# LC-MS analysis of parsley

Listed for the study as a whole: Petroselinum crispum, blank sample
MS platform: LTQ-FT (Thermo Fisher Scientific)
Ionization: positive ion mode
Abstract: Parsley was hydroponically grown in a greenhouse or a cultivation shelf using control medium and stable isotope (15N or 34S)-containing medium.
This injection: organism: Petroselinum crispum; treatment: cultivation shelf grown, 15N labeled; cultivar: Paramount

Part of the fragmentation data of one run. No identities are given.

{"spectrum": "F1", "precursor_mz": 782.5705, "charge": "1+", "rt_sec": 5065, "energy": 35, "msms": [[436.2838,92],[464.5074,26],[469.5343,35],[502.6059,37],[516.1761,24],[520.2791,87],[549.2181,26],[560.4203,35],[630.5833,24],[722.9886,39],[746.2234,79],[763.8468,61],[764.5439,100],[765.7178,35]]}

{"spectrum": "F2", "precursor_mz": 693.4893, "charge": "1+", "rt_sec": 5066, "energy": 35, "msms": [[333.4051,27],[347.3088,36],[348.3404,46],[420.5042,59],[501.1708,41],[551.5753,46],[555.9031,43],[614.6320,45],[616.4168,63],[618.1329,39],[631.4070,100],[637.5036,34],[664.7914,68],[675.9056,73]]}

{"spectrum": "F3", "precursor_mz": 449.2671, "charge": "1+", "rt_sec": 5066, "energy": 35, "msms": [[195.1341,10],[221.2697,11],[261.1085,10],[265.0002,13],[273.3335,12],[294.9329,18],[296.2350,15],[297.0902,13],[317.1631,39],[387.7613,13],[395.0221,9],[403.2701,100],[421.1931,14],[431.2536,97]]}

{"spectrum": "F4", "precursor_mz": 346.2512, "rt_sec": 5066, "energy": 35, "msms": [[149.0358,20],[161.0250,20],[162.1387,31],[162.9967,76],[175.0978,17],[189.0394,25],[189.9875,27],[207.0735,52],[208.0567,40],[209.1389,20],[286.2693,17],[287.2441,93],[328.2494,21],[329.3135,100]]}

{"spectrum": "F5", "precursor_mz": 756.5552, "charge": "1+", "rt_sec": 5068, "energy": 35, "msms": [[333.3029,17],[411.3351,16],[478.2934,36],[487.4617,18],[496.3856,64],[500.4932,33],[518.7636,22],[539.0693,24],[608.2498,17],[645.2327,15],[696.6312,23],[710.6318,24],[738.6927,69],[739.5748,100]]}

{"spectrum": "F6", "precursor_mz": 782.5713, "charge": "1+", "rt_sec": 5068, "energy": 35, "msms": [[399.3928,25],[436.1339,27],[439.3129,43],[498.1389,33],[502.7187,49],[550.0634,25],[602.4088,42],[604.3840,35],[651.4628,43],[665.4819,27],[739.9297,71],[750.5020,41],[758.1735,33],[764.6923,100]]}

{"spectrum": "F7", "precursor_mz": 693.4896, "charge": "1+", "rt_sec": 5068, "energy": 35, "msms": [[204.0761,13],[272.1719,20],[319.3951,21],[351.3533,27],[383.3934,27],[535.7006,39],[587.7426,15],[631.4013,15],[650.0106,39],[658.2836,35],[663.3714,17],[675.6592,87],[676.5190,100],[677.2410,21]]}

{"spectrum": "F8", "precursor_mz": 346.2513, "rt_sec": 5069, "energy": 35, "msms": [[148.9827,18],[161.0509,21],[162.0917,32],[163.0434,73],[174.9955,17],[189.0121,29],[190.0643,27],[207.0764,48],[208.0857,43],[209.1767,23],[286.2567,18],[287.2589,92],[328.3036,23],[329.3069,100]]}

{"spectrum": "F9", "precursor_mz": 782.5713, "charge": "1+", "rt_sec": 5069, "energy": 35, "msms": [[428.1398,63],[428.7607,64],[436.3055,80],[477.2703,64],[573.5458,74],[579.8434,84],[621.1306,68],[651.3472,53],[653.1653,63],[698.2150,95],[709.7574,74],[721.3055,79],[765.2491,100],[767.2092,47]]}

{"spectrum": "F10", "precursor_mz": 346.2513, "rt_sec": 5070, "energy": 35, "msms": [[149.0025,19],[161.0046,21],[162.0351,28],[163.0119,70],[188.9934,29],[190.0106,27],[205.9885,17],[207.0284,45],[208.0650,43],[209.1687,22],[286.2735,20],[287.2667,93],[328.2897,25],[329.2996,100]]}

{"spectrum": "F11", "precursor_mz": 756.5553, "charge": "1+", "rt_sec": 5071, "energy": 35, "msms": [[414.7271,44],[419.3934,24],[519.7888,38],[657.2474,49],[711.2939,40],[715.7202,54],[726.9395,24],[729.8988,30],[731.3115,24],[739.8952,100],[740.6671,28],[741.3755,40],[742.8575,24],[748.9518,48]]}

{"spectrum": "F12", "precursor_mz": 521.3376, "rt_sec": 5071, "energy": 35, "msms": [[184.9595,42],[503.4777,100]]}

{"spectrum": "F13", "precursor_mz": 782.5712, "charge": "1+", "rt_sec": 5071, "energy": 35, "msms": [[435.8600,56],[437.2872,100],[502.4109,76],[520.2078,38],[522.1840,31],[542.6441,31],[579.1702,82],[609.9355,66],[637.7415,22],[641.3422,35],[684.4189,28],[698.6342,34],[751.4383,25],[759.6142,41]]}

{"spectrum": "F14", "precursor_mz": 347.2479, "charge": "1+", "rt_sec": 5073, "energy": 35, "msms": [[149.0944,21],[161.0222,17],[162.0006,18],[163.0398,84],[175.1448,19],[188.9798,27],[189.9993,31],[195.1230,11],[207.1192,42],[208.0872,40],[209.1916,28],[287.2889,100],[301.3197,14],[329.3028,94]]}

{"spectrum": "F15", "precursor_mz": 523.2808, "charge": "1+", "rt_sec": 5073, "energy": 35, "msms": [[337.3018,100],[505.2961,11]]}

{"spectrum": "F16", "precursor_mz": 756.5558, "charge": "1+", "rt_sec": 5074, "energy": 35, "msms": [[364.3852,42],[411.3729,62],[449.1505,36],[477.2465,53],[498.6512,51],[502.0528,71],[517.3494,69],[535.7087,39],[585.3781,36],[589.7366,51],[657.4752,36],[663.0497,80],[739.6768,100],[740.4676,81]]}

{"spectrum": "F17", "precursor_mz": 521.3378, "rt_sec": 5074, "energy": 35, "msms": [[185.1067,34],[503.4388,100]]}

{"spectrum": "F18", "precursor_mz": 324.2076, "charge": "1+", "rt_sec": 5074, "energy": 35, "msms": [[268.2097,100]]}

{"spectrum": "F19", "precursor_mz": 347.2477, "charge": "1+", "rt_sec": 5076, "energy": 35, "msms": [[149.0465,22],[160.9851,19],[162.0775,15],[163.0094,77],[175.0211,18],[189.0661,26],[190.0802,28],[195.1449,10],[207.0589,41],[208.0531,39],[209.0964,31],[287.2161,100],[301.3486,13],[329.3254,99]]}

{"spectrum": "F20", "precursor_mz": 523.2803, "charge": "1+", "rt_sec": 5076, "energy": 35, "msms": [[337.3163,100],[504.6509,5],[505.3420,12]]}

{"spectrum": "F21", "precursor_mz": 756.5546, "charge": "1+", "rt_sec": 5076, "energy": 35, "msms": [[339.0485,22],[358.2844,35],[477.6895,41],[497.6716,38],[501.4839,57],[504.7380,26],[511.2336,22],[596.6740,28],[682.0089,42],[689.9418,38],[713.3242,33],[726.2840,24],[728.3607,52],[740.3634,100]]}

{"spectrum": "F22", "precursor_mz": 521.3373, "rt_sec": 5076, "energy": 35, "msms": [[185.0590,40],[489.2391,6],[503.4861,100]]}

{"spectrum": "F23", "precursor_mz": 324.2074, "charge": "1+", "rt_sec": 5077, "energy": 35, "msms": [[268.1507,100]]}

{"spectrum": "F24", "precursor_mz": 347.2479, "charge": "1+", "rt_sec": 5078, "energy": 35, "msms": [[149.0671,21],[160.9923,21],[162.1355,18],[163.0947,83],[175.1073,19],[189.0519,29],[190.0437,30],[195.0674,13],[207.0860,40],[208.0723,41],[209.0945,31],[287.2525,98],[301.2756,15],[329.2699,100]]}

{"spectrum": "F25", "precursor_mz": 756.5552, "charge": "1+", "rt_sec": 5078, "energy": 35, "msms": [[410.4031,21],[496.3950,52],[499.7199,26],[566.6444,18],[591.4495,27],[617.6149,19],[620.8837,34],[669.3200,25],[713.9177,25],[714.5233,25],[726.4284,19],[737.6414,57],[738.6213,100],[739.4828,21]]}

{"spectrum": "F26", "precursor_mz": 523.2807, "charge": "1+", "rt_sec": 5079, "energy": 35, "msms": [[337.3624,100],[504.6531,5],[505.2983,11]]}

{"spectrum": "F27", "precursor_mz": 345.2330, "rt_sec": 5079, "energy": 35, "msms": [[187.1203,25],[195.1255,18],[201.1412,10],[207.0316,51],[221.0992,10],[229.2221,10],[235.1956,21],[245.1189,32],[247.1745,14],[273.2156,13],[284.1649,30],[285.2511,100],[309.2838,15],[327.2721,54]]}

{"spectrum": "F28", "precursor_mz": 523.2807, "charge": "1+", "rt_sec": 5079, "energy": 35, "msms": [[337.3381,26],[338.3286,100],[505.3158,4],[506.3295,19]]}

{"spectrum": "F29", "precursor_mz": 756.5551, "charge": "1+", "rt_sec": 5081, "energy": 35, "msms": [[470.6747,23],[500.6719,28],[508.1931,42],[545.4689,25],[552.5383,28],[638.8132,23],[663.2043,33],[696.6883,31],[709.3167,55],[712.9355,36],[714.0342,47],[727.0610,24],[737.4972,66],[738.3279,100]]}

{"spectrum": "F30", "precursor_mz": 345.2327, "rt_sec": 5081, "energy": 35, "msms": [[173.0149,12],[187.0545,30],[195.0505,16],[201.1960,14],[207.0872,52],[235.2144,26],[245.1113,43],[246.1982,10],[247.1483,19],[273.2369,15],[285.1781,100],[299.2255,11],[309.2965,13],[327.2546,60]]}

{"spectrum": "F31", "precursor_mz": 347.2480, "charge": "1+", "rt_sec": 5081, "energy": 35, "msms": [[148.9979,22],[161.0263,21],[162.1264,18],[163.0254,83],[175.0917,18],[189.0054,26],[190.0225,32],[207.0583,40],[208.0507,40],[209.0869,38],[287.2620,100],[288.2339,24],[329.2787,93],[330.3046,27]]}

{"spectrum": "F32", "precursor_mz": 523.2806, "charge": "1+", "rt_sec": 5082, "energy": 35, "msms": [[337.2701,16],[338.3495,100],[506.1960,21]]}

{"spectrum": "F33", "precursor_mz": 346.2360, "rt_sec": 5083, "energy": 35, "msms": [[173.1424,14],[187.0904,28],[195.0580,14],[201.1090,16],[207.0758,46],[235.1692,21],[245.1738,38],[246.1750,14],[247.1269,19],[273.2120,13],[285.2061,100],[286.2206,20],[327.2432,50],[328.2695,13]]}

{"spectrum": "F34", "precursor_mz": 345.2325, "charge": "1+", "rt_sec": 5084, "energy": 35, "msms": [[173.0726,11],[187.1407,24],[195.1402,16],[201.0969,15],[207.0996,48],[221.1642,10],[229.1506,9],[235.1340,24],[245.1370,38],[247.1919,17],[273.2239,12],[285.1694,100],[299.2530,9],[327.2625,53]]}

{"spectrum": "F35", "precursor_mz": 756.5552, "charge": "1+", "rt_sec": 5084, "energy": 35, "msms": [[325.2038,40],[478.3841,90],[496.2818,63],[500.3021,100],[518.5414,40],[556.4430,55],[559.2820,38],[574.8886,35],[597.2637,35],[607.1070,50],[614.9256,73],[738.2900,93],[739.2838,45],[740.6415,35]]}

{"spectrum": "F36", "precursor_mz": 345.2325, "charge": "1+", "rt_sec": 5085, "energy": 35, "msms": [[173.0609,13],[187.0897,29],[195.1186,14],[201.1336,17],[207.1196,49],[221.1339,11],[235.1848,21],[245.1662,38],[246.1640,13],[247.1620,20],[273.2492,13],[285.2545,100],[286.2175,21],[327.2618,48]]}

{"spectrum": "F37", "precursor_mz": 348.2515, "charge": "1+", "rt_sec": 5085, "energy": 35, "msms": [[149.0700,21],[161.0553,16],[162.0415,17],[163.0081,75],[175.0412,18],[189.0979,25],[189.9851,25],[207.0850,38],[208.0691,37],[209.0832,38],[287.1949,100],[288.2723,32],[329.3116,87],[330.3235,33]]}

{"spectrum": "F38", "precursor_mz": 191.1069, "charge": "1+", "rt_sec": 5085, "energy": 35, "msms": [[90.9714,10],[92.9785,5],[104.9012,11],[107.0350,9],[117.0208,15],[118.9423,8],[120.9896,6],[135.0770,10],[145.0023,68],[149.0010,20],[154.9884,56],[163.0097,54],[173.0099,100]]}

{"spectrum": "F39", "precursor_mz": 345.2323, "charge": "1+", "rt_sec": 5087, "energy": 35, "msms": [[173.1099,13],[187.1716,30],[195.1397,16],[201.1036,17],[207.1385,48],[221.1956,11],[235.2319,20],[245.2074,40],[246.2497,14],[247.1817,19],[273.1587,14],[285.2369,100],[286.2354,21],[327.2209,48]]}

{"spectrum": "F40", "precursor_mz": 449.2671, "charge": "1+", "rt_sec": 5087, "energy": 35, "msms": [[233.0925,6],[313.3285,5],[323.3196,6],[337.3317,100],[349.0704,13],[354.0897,10],[371.4165,7],[383.3150,8],[403.3202,33],[411.9156,6],[417.4364,7],[421.2459,8],[422.9630,6],[431.1718,54]]}

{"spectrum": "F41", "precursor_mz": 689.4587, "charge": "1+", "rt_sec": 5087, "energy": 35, "msms": [[345.3079,36],[361.0721,33],[453.1233,30],[495.3554,100],[509.3288,34],[526.9189,24],[585.6783,33],[591.1570,24],[616.8126,34],[625.4867,28],[629.7597,47],[643.3091,26],[652.3022,42],[671.0402,54]]}

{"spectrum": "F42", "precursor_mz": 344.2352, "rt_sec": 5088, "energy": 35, "msms": [[173.0521,14],[186.0227,14],[187.1510,25],[201.1514,16],[206.0341,35],[244.1545,34],[245.1055,26],[246.1521,22],[273.3324,14],[284.2358,56],[285.2421,100],[325.2509,33],[326.2456,29],[327.2997,33]]}

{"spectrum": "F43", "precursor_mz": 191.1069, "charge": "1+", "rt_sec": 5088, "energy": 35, "msms": [[90.9930,10],[92.9012,5],[104.8894,9],[106.9089,9],[117.0029,14],[119.0037,7],[120.9263,7],[135.0621,12],[145.0812,65],[149.0253,21],[154.9836,56],[163.0012,55],[173.0870,100]]}

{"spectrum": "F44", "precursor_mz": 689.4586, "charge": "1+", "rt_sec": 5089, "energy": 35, "msms": [[329.3197,11],[345.3591,36],[421.2545,8],[446.5325,13],[495.5122,100],[501.1213,15],[503.5660,13],[509.5647,9],[615.5148,13],[626.9747,10],[629.5289,10],[653.0057,14],[668.3426,12],[671.5328,61]]}

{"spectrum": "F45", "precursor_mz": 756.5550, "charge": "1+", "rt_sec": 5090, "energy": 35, "msms": [[413.3544,100],[478.6515,29],[496.4065,71],[497.5063,58],[500.4422,71],[501.4362,31],[635.7557,30],[654.7930,30],[674.9911,22],[697.4792,29],[711.4258,38],[724.5363,19],[739.0845,56],[739.7134,59]]}

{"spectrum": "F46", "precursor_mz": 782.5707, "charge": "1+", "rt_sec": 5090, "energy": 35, "msms": [[437.4003,29],[438.3895,100],[439.1036,26],[502.2377,61],[539.9783,27],[562.6301,21],[578.4108,21],[610.0223,45],[677.3464,20],[723.7288,19],[737.2543,20],[763.9848,31],[764.6841,21],[766.4703,19]]}

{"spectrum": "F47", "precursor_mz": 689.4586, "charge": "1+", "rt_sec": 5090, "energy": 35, "msms": [[345.3834,95],[361.2366,24],[365.0292,38],[496.5152,100],[528.8276,24],[533.3668,26],[578.7238,28],[618.2503,31],[621.0186,33],[630.4636,52],[644.0353,59],[670.7045,35],[672.3861,74],[681.3463,24]]}

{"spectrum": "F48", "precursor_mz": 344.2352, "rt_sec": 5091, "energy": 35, "msms": [[186.1064,17],[187.1115,25],[201.0749,15],[206.1284,31],[207.0959,14],[244.1789,36],[245.1003,30],[246.1480,22],[273.3040,15],[284.2199,54],[285.3138,100],[325.2937,18],[326.2871,30],[327.2285,37]]}

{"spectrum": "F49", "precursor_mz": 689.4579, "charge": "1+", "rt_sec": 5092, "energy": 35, "msms": [[343.2212,13],[345.3397,25],[346.3544,6],[487.4297,7],[494.3362,12],[495.5199,100],[501.2110,5],[509.4542,5],[517.0021,8],[603.1182,5],[615.0308,5],[654.8133,6],[671.4807,30],[680.5614,13]]}

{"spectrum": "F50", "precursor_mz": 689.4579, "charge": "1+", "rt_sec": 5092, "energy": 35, "msms": [[421.4733,17],[487.7135,35],[495.4613,100],[496.4523,44],[513.1730,10],[518.6126,12],[560.4788,17],[634.6144,13],[663.2757,12],[671.5180,58],[672.6646,17],[673.2796,23],[676.3694,22],[680.6097,11]]}

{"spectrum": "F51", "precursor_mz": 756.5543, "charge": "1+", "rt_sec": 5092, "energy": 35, "msms": [[413.4505,66],[475.3707,27],[477.1418,31],[496.6736,30],[501.5303,35],[518.2144,26],[579.2300,38],[584.2977,43],[688.0192,47],[696.3013,34],[709.4805,35],[733.6801,44],[738.5291,100],[739.4265,100]]}

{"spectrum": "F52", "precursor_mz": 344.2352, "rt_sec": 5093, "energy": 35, "msms": [[186.0537,13],[187.0386,28],[201.0710,17],[206.1214,27],[207.1226,13],[244.0999,35],[245.1416,28],[246.1007,20],[247.1564,15],[273.1995,13],[284.2609,57],[285.2829,100],[326.2487,23],[327.3152,42]]}

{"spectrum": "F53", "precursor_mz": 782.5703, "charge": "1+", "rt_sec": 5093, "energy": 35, "msms": [[346.2216,25],[400.1226,22],[402.3766,32],[437.1904,100],[438.5229,39],[502.5784,21],[520.4065,24],[619.5414,14],[705.3096,18],[711.4973,20],[718.3026,16],[736.0892,32],[763.9372,44],[764.5545,50]]}

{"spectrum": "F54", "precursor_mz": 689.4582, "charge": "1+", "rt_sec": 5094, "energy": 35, "msms": [[336.1224,12],[345.3385,22],[427.4446,12],[495.5722,100],[496.5182,51],[513.6235,10],[517.7637,41],[518.5352,20],[560.3714,12],[568.4150,14],[641.4370,12],[644.3998,11],[671.6942,14],[672.7263,14]]}

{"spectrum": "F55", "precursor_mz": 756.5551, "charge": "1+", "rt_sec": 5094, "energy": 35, "msms": [[411.3309,24],[413.2889,100],[475.2408,20],[478.4249,32],[496.4666,92],[497.2689,27],[501.4379,30],[584.2463,48],[692.4527,37],[710.4646,26],[724.0895,21],[725.1265,26],[738.7589,81],[739.5775,71]]}

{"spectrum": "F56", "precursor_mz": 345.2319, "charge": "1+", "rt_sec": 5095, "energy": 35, "msms": [[187.0883,15],[188.1232,20],[202.1244,12],[207.0893,20],[208.0975,25],[245.1559,16],[246.1639,36],[247.1496,17],[248.1566,15],[274.2497,13],[286.2689,100],[287.2471,17],[328.2307,45],[329.2817,11]]}

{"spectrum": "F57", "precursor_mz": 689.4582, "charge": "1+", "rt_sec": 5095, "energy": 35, "msms": [[345.3721,38],[364.3428,20],[424.2129,17],[475.2778,25],[479.5027,53],[497.8210,34],[505.5262,18],[571.7626,52],[587.4713,19],[597.2365,21],[617.3889,21],[619.4077,22],[659.6324,18],[672.8652,100]]}

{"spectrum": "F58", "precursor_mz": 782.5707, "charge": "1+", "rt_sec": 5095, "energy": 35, "msms": [[400.3630,12],[402.3667,28],[437.1436,73],[438.3033,100],[502.7484,29],[510.1310,19],[559.3276,12],[591.2397,11],[609.0575,13],[610.4332,24],[648.4697,12],[726.2920,22],[746.6565,22],[764.3827,68]]}

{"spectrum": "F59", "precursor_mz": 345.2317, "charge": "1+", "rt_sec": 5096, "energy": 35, "msms": [[187.1453,16],[188.1541,21],[202.1643,13],[207.1457,21],[208.1165,24],[245.1838,16],[246.1476,36],[247.1327,17],[248.1472,15],[274.2372,13],[286.2718,100],[287.3425,16],[328.2749,43],[329.2692,11]]}

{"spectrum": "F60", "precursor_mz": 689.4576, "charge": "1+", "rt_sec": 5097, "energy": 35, "msms": [[217.2380,21],[255.2994,17],[442.4772,20],[489.2899,21],[495.3915,16],[496.4006,50],[497.6563,27],[515.8262,21],[533.2620,20],[644.1684,32],[645.6688,36],[649.5026,56],[655.9733,30],[673.6401,100]]}

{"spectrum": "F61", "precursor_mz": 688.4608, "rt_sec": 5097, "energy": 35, "msms": [[343.3665,22],[344.2836,15],[345.2599,50],[444.5142,9],[493.3736,41],[494.5491,100],[516.4092,9],[526.8101,16],[566.9249,9],[627.7222,16],[651.3568,15],[665.3261,9],[669.1589,11],[670.4130,21]]}

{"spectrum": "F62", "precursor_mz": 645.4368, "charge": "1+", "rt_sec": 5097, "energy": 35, "msms": [[245.0628,51],[263.1517,52],[343.3185,41],[345.2044,15],[433.4613,15],[472.9821,14],[473.6895,18],[489.1066,18],[539.3391,13],[573.3786,58],[586.3471,15],[599.1068,100],[603.3585,17],[627.3628,93]]}

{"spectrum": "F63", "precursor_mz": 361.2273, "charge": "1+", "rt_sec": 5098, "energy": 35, "msms": [[195.1347,7],[301.2131,9],[315.2867,8],[343.2241,100]]}

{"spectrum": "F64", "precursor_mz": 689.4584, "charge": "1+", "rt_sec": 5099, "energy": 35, "msms": [[372.2680,27],[487.7339,30],[495.7594,100],[496.4810,90],[497.6672,62],[505.3867,55],[509.1985,27],[518.6508,33],[519.7111,45],[569.3404,36],[603.9659,34],[667.8834,35],[673.1327,100],[680.1636,79]]}

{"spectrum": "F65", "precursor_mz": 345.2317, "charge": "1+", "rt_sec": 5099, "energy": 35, "msms": [[187.1414,16],[188.1514,20],[202.1430,12],[207.1467,19],[208.1284,21],[245.1566,18],[246.1531,34],[247.1869,17],[248.1517,15],[274.2441,13],[286.2651,100],[287.2481,14],[300.2366,10],[328.2755,44]]}

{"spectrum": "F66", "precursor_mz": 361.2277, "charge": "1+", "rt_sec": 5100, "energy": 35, "msms": [[195.1089,5],[301.2275,13],[315.3008,12],[325.3862,4],[332.7658,5],[333.3764,16],[343.2383,100]]}

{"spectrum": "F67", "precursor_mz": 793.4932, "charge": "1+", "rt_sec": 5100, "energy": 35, "msms": [[307.1079,17],[337.1681,12],[345.1817,46],[433.2504,13],[537.2627,13],[556.4414,26],[583.4351,14],[599.2542,15],[611.0600,12],[676.4811,16],[733.6931,16],[747.1212,34],[757.9435,14],[775.6861,100]]}

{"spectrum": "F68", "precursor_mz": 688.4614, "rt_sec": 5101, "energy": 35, "msms": [[328.3665,14],[342.2373,14],[343.3079,27],[344.3210,40],[345.3315,100],[366.3795,9],[461.5522,21],[493.5164,50],[494.3816,51],[495.4916,17],[634.0364,10],[642.2642,25],[643.4313,10],[656.7226,13]]}

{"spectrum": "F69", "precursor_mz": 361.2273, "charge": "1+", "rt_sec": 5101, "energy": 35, "msms": [[195.1077,6],[301.3149,11],[315.3485,10],[325.1558,6],[333.3722,21],[343.2715,100]]}

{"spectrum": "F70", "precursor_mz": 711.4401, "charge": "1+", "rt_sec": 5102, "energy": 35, "msms": [[366.4227,12],[367.2964,100],[538.4565,10],[539.1113,4],[693.3817,11]]}

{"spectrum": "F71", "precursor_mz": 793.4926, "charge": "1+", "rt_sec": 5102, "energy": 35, "msms": [[373.1476,13],[389.1851,16],[449.5093,13],[533.0336,11],[551.4658,13],[608.5333,14],[662.2416,12],[720.3107,12],[731.6100,37],[747.2612,12],[749.7780,14],[756.4413,13],[775.5869,100],[784.4562,25]]}

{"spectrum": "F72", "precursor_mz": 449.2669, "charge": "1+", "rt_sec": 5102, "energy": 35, "msms": [[275.3088,10],[289.3069,10],[317.3250,23],[325.0220,10],[334.1938,14],[337.4086,100],[360.9457,9],[373.3286,11],[385.4117,8],[386.1808,11],[400.0235,11],[403.4157,47],[421.2786,16],[430.9365,55]]}

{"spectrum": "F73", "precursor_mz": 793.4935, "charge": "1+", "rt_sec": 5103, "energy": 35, "msms": [[249.1870,19],[311.1471,14],[392.2277,14],[448.3325,16],[448.9445,23],[479.4123,17],[505.4614,17],[515.2722,16],[556.7333,27],[561.8361,18],[694.5675,17],[739.8441,25],[747.3273,100],[775.4235,88]]}

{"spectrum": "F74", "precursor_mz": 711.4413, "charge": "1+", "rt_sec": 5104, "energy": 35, "msms": [[367.1711,100],[538.3218,5]]}

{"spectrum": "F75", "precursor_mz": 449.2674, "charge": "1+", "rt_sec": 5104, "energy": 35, "msms": [[175.1027,9],[257.2269,7],[311.1561,7],[327.1735,6],[337.2692,52],[365.3519,8],[379.1441,8],[389.3095,10],[400.2605,7],[403.3124,22],[421.3179,11],[422.9724,13],[430.3875,16],[431.3765,100]]}

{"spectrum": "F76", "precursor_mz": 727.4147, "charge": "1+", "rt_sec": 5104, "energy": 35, "msms": [[255.0064,21],[345.3900,28],[347.4152,30],[383.3706,25],[399.3270,28],[424.0580,23],[467.1763,28],[554.3021,100],[561.4884,28],[629.3990,25],[677.0711,23],[709.5290,65],[711.9061,19],[716.0882,24]]}

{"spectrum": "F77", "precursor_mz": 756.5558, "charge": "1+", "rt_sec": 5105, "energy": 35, "msms": [[400.3060,32],[413.3059,100],[414.3316,76],[480.5783,19],[501.3691,34],[514.0555,19],[585.5339,77],[594.9474,17],[601.5856,16],[640.5529,32],[739.4353,32],[740.5339,51],[741.4293,22],[750.3307,30]]}

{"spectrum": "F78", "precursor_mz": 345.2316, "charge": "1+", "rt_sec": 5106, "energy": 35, "msms": [[173.0497,14],[187.1020,24],[189.0354,9],[195.0692,15],[201.0801,15],[207.1003,44],[221.1854,10],[235.1535,22],[245.1699,36],[246.1445,8],[247.1018,17],[273.1851,14],[285.2701,100],[327.2474,46]]}

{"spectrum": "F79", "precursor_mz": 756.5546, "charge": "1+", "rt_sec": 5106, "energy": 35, "msms": [[344.2199,17],[411.3618,35],[412.2410,17],[496.5162,28],[500.6928,30],[544.3223,18],[583.2878,100],[709.5400,16],[710.3524,44],[712.1861,39],[726.5730,20],[733.5502,17],[737.6303,26],[738.4902,28]]}

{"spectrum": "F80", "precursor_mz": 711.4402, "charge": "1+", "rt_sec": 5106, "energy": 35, "msms": [[367.2953,100],[537.4976,5],[538.6934,10],[693.0233,7]]}

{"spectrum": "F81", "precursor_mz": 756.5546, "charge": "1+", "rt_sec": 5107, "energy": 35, "msms": [[285.1982,16],[346.7595,16],[413.1663,77],[414.2484,24],[496.3881,15],[500.5654,41],[521.4161,39],[660.7012,30],[684.0974,22],[685.7346,15],[702.5704,15],[711.1558,23],[713.3105,15],[740.3367,100]]}

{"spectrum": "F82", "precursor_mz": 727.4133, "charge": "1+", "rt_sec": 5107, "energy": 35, "msms": [[317.1388,24],[511.4858,26],[536.5563,22],[538.0690,35],[545.5613,23],[553.3321,20],[559.5261,19],[637.6277,27],[655.5394,19],[680.6273,19],[699.7510,27],[704.1046,32],[708.4339,73],[709.3389,100]]}

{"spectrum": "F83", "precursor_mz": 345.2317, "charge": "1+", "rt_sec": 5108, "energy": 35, "msms": [[173.1558,12],[187.1174,27],[195.1536,14],[201.2004,13],[207.0828,49],[221.1398,9],[229.1619,9],[235.0868,26],[245.0842,39],[247.2161,17],[273.2457,13],[285.2126,100],[299.2291,10],[327.2058,50]]}

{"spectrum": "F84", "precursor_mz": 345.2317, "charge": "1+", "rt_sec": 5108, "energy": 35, "msms": [[173.1646,13],[187.1345,29],[195.1496,14],[201.1632,17],[207.1254,44],[221.1487,10],[235.1800,17],[245.1567,42],[246.1690,14],[247.1400,20],[273.2590,13],[285.2130,100],[286.2364,22],[327.2586,43]]}

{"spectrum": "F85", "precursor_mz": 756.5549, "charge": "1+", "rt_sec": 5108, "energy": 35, "msms": [[344.0254,17],[410.9001,13],[459.4632,11],[503.7139,11],[537.0317,19],[557.2598,15],[575.1783,16],[583.4248,76],[667.7178,11],[701.5483,15],[707.5089,20],[713.8908,20],[737.9171,100],[738.8878,33]]}

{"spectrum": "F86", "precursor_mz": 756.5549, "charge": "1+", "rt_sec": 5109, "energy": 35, "msms": [[245.0134,13],[280.9322,13],[413.3796,91],[414.1634,33],[431.3443,15],[474.4022,12],[495.5863,22],[497.5168,16],[585.9617,30],[587.1074,15],[600.7012,16],[610.2144,23],[689.0573,19],[740.2834,100]]}

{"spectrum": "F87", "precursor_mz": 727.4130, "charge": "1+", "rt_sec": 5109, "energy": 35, "msms": [[262.7910,15],[306.9939,15],[325.3351,16],[381.2789,15],[383.2587,100],[393.1582,19],[399.1693,30],[473.2748,16],[497.8596,31],[554.7092,31],[667.9717,23],[683.4467,17],[704.5931,15],[708.8038,36]]}

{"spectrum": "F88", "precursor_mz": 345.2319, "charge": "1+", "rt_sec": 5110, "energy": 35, "msms": [[173.0569,12],[187.0777,28],[195.0284,18],[201.0829,16],[207.0589,51],[221.1093,10],[229.2075,9],[235.2305,24],[245.0645,39],[247.1309,17],[273.2444,14],[285.2180,100],[299.3076,8],[327.2106,57]]}

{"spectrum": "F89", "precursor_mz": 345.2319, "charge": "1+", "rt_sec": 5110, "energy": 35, "msms": [[173.0733,14],[187.1137,30],[195.1392,16],[201.1753,17],[207.1316,47],[221.1191,11],[235.1953,17],[245.1604,43],[246.1775,14],[247.1524,20],[273.2332,13],[285.2608,100],[286.2745,20],[327.2638,43]]}

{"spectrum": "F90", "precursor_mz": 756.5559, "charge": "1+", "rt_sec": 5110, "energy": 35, "msms": [[413.4836,44],[473.2173,21],[478.3727,60],[496.4107,93],[500.4714,63],[503.5026,29],[525.4388,50],[583.4461,46],[625.5824,18],[691.6923,22],[710.5335,24],[714.3162,21],[721.6696,16],[738.1652,100]]}

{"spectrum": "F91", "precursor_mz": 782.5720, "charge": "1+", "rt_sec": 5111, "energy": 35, "msms": [[299.2292,20],[400.9067,29],[403.1446,100],[438.1935,20],[439.2847,51],[486.4385,17],[533.2974,18],[575.2466,17],[579.4351,28],[618.3674,19],[629.1382,25],[633.1935,24],[765.0942,43],[765.6990,17]]}
